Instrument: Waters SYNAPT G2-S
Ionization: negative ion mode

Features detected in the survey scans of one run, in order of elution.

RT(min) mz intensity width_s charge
2.05 272.881 6.0e2 9 -
2.05 358.876 3.2e2 11 -
2.05 291.882 2.7e2 15 -
2.05 318.952 2.4e2 9 -
2.05 416.893 2.3e2 11 -
2.07 670.818 3.0e2 19 -
2.07 491.801 2.9e2 38 -
2.07 114.990 2.6e2 22 -
2.07 150.938 2.1e2 55 -
2.08 196.921 3.1e2 21 -
2.08 526.863 3.0e2 29 -
2.08 365.887 3.0e2 21 -
2.08 442.893 2.6e2 21 -
2.08 360.973 2.5e2 11 -
2.08 664.833 2.2e2 11 -
2.10 475.840 3.5e2 5 -
2.10 317.880 3.5e2 18 -
2.10 718.854 3.3e2 6 -
2.10 618.827 3.1e2 26 -
2.10 337.870 2.5e2 18 -
2.10 324.899 2.4e2 28 -
2.12 440.888 4.1e2 25 -
2.12 372.902 2.8e2 9 -
2.13 528.860 3.8e2 17 -
2.13 165.903 2.5e2 7 -
2.15 240.929 3.1e2 25 -
2.15 399.866 2.8e2 8 -
2.15 490.802 2.3e2 20 -
2.15 482.854 2.3e2 25 -
2.17 656.883 6.6e2 13 -
2.17 322.904 6.2e2 27 -
2.17 154.948 5.3e2 11 -
2.17 565.808 3.5e2 11 -
2.17 738.796 2.4e2 8 -
2.17 392.850 2.1e2 18 -
2.19 254.927 5.0e2 10 -
2.19 239.871 3.7e2 16 -
2.19 237.870 3.1e2 13 -
2.19 624.845 2.9e2 11 -
2.20 297.900 3.1e2 51 -
2.20 292.986 3.0e2 45 -
2.20 439.822 2.9e2 29 -
2.20 376.904 2.4e2 19 -
2.20 634.797 2.2e2 11 -
2.20 236.871 2.2e2 33 -
2.23 557.792 3.3e2 8 -
2.23 86.976 2.6e2 39 -
2.23 424.821 2.2e2 13 -
2.23 358.935 2.1e2 8 -
2.23 181.976 2.0e2 22 -
2.25 228.894 4.1e2 16 -
2.25 272.878 3.6e2 9 -
2.25 279.232 2.9e2 9 -
2.25 308.917 2.3e2 28 -
2.25 686.820 2.3e2 21 -
2.27 407.849 5.6e2 86 -
2.27 754.799 2.2e2 11 -
2.28 589.901 2.7e2 9 -
2.28 146.939 2.6e2 104 -
2.28 254.904 2.0e2 9 -
2.30 435.854 6.2e2 58 1
2.30 596.845 3.9e2 6 -
2.30 576.862 3.2e2 5 -
2.30 376.879 2.5e2 42 -
2.30 324.897 2.5e2 22 -
2.30 420.906 2.1e2 18 -
2.32 178.935 3.7e2 9 -
2.32 322.859 3.2e2 19 -
2.32 442.892 2.9e2 12 -
2.32 451.881 2.2e2 17 -
2.32 379.921 2.2e2 10 -
2.33 502.902 4.0e2 28 -
2.33 208.959 3.0e2 8 -
2.33 323.852 2.8e2 23 -
2.33 716.812 2.3e2 22 -
2.33 323.221 2.1e2 14 -
2.35 592.873 5.3e2 75 -
2.35 417.844 4.4e2 49 -
2.37 430.838 4.8e2 8 -
2.37 157.012 4.6e2 16 -
2.37 358.875 2.6e2 72 -
2.37 770.765 2.5e2 25 -
2.37 196.921 2.3e2 22 -
2.37 258.915 2.3e2 22 -
2.39 244.879 3.9e2 4 -
2.39 352.919 3.6e2 60 -
2.41 195.913 5.8e2 56 -
2.41 508.875 3.6e2 20 -
2.41 318.952 2.3e2 18 -
2.43 272.883 6.3e2 24 -
2.43 529.790 5.2e2 25 -
2.43 261.890 3.6e2 45 -
2.43 347.002 3.0e2 32 -
2.43 536.882 2.1e2 12 -
2.43 225.000 2.1e2 10 -
2.45 426.922 4.5e2 56 -
2.45 218.982 4.2e2 7 -
2.45 444.871 3.0e2 11 -
2.45 528.823 2.2e2 10 -
2.47 648.825 3.2e2 9 -
2.47 724.875 2.9e2 7 -
2.47 515.897 2.0e2 4 -
2.48 290.888 4.3e2 12 -
2.48 317.881 4.0e2 19 -
2.48 390.892 3.7e2 47 -
2.48 225.869 3.1e2 16 -
2.48 510.881 2.9e2 28 -
2.48 496.885 2.9e2 37 -
2.48 241.887 2.7e2 9 -
2.48 166.925 2.1e2 31 -
2.48 806.787 2.0e2 9 -
2.50 458.879 4.3e2 33 -
2.50 281.249 3.8e2 7 -
2.50 618.833 2.8e2 7 -
2.50 476.836 2.4e2 10 -
2.52 559.788 2.7e2 33 -
2.52 696.772 2.5e2 8 -
2.52 96.960 2.2e2 14 -
2.52 262.852 2.1e2 11 -
2.53 550.840 3.2e2 43 -
2.53 256.909 2.6e2 17 -
2.53 276.947 2.6e2 20 -
2.53 320.884 2.2e2 13 -
2.53 508.871 2.1e2 11 -
2.53 104.954 2.0e2 30 -
2.55 524.886 6.5e2 81 -
2.55 244.882 6.4e2 14 -
2.55 160.922 2.5e2 31 -
2.55 619.920 2.4e2 7 -
2.55 376.902 2.1e2 13 -
2.55 254.906 2.1e2 9 -
2.57 716.761 2.5e2 9 -
2.57 384.881 2.3e2 10 -
2.57 594.847 2.2e2 12 -
2.57 526.874 2.1e2 13 -
2.60 329.872 4.0e2 13 -
2.60 792.857 3.0e2 51 -
2.60 562.897 2.7e2 20 -
2.60 520.853 2.4e2 10 -
2.60 460.836 2.3e2 26 -
2.61 254.917 9.7e2 12 -
2.61 102.957 6.0e2 22 -
2.61 602.821 3.0e2 9 -
2.61 241.884 2.7e2 9 -
2.61 187.007 2.6e2 5 -
2.61 323.857 2.3e2 7 -
2.63 240.929 3.1e2 4 -
2.63 423.812 3.1e2 24 -
2.63 374.908 2.5e2 17 -
2.63 650.871 2.4e2 8 -
2.63 543.824 2.2e2 30 -
2.65 234.872 3.3e2 20 -
2.65 308.891 2.7e2 35 -
2.65 362.851 2.4e2 18 -
2.65 647.763 2.0e2 16 -
2.65 744.808 2.0e2 9 -
2.67 475.836 4.2e2 60 -
2.67 858.803 2.9e2 16 -
2.67 194.940 2.8e2 35 -
2.67 439.820 2.6e2 23 -
2.67 308.916 2.6e2 31 -
2.68 421.811 5.7e2 65 -
2.68 447.842 2.9e2 29 -
2.68 796.829 2.8e2 16 -
2.68 160.893 2.7e2 25 -
2.68 246.920 2.3e2 23 -
2.68 746.775 2.2e2 12 -
2.70 245.879 3.0e2 17 -
2.70 461.803 3.0e2 13 -
2.70 702.787 2.2e2 16 -
2.72 728.847 3.7e2 20 -
2.72 365.887 3.1e2 53 -
2.72 596.809 2.3e2 11 -
2.72 322.855 2.2e2 15 -
2.72 476.839 2.2e2 17 -
2.73 244.887 5.1e2 3 -
2.73 323.858 4.1e2 9 -
2.73 385.872 3.9e2 55 -
2.73 496.881 2.5e2 6 -
2.73 544.826 2.5e2 97 -
2.73 429.832 2.3e2 16 -
2.73 692.831 2.1e2 21 -
2.75 324.897 3.3e2 8 -
2.75 686.821 2.5e2 8 -
2.75 488.896 2.2e2 10 -
2.75 384.876 2.1e2 17 -
2.78 340.867 5.2e2 51 -
2.78 507.808 4.3e2 56 1
2.78 670.818 2.2e2 23 -
2.78 678.800 2.0e2 9 -
2.78 716.810 2.0e2 11 -
2.80 397.859 7.4e2 44 -
2.80 291.885 2.7e2 19 -
2.80 237.871 2.7e2 20 -
2.80 558.791 2.1e2 21 -
2.80 519.870 2.0e2 7 -
2.80 284.267 2.0e2 10 -
2.81 284.931 3.4e2 47 -
2.81 618.825 2.9e2 13 -
2.81 262.927 2.8e2 52 -
